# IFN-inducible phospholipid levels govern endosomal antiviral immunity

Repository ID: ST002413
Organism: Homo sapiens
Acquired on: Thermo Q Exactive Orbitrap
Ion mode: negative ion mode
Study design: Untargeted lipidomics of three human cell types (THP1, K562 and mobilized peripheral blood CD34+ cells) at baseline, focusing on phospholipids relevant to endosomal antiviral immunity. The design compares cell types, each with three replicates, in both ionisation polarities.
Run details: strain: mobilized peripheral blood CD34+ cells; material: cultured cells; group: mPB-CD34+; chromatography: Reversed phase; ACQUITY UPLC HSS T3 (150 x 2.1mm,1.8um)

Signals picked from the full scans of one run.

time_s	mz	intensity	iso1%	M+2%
251	237.1503	8.1e3	-	-
251	327.2192	5.9e3	-	-
251	399.9815	4.5e3	-	-
251	299.2241	5.0e3	-	-
251	219.1395	4.6e3	-	-
251	238.9489	3.9e3	-	-
251	276.9929	3.8e3	-	-
252	371.9503	4.1e3	-	-
252	180.0778	3.8e3	-	-
253	253.1818	9.3e3	-	-
253	297.0484	6.1e3	-	-
253	461.1839	1.7e4	-	-
253	447.1677	1.0e4	-	-
253	217.0763	5.1e3	-	-
253	525.2006	4.3e3	-	-
253	171.0273	5.1e3	-	-
254	453.9537	4.4e3	-	-
255	385.2613	6.3e3	-	-
256	240.0594	3.7e4	10	-
256	171.9576	3.8e3	-	-
256	317.8915	4.0e3	-	-
257	541.2891	4.1e3	-	-
257	180.0665	3.9e3	-	-
257	527.2730	4.4e3	-	-
258	257.1769	8.7e3	-	-
258	150.0668	2.8e4	-	-
258	251.1335	1.4e4	21	-
258	297.2084	8.6e3	-	-
258	165.0554	4.3e3	-	-
259	481.2677	1.8e4	28	-
259	373.0121	4.1e3	-	-
259	296.2608	4.1e3	-	-
259	1281.0028	4.1e3	-	-
260	479.3035	9.1e3	-	-
260	283.1676	4.1e3	-	-
261	255.2230	3.9e3	-	-
261	1465.9730	3.8e3	-	-
261	255.2476	5.5e3	-	-
261	371.9501	4.7e3	-	-
261	251.2025	4.3e3	-	-
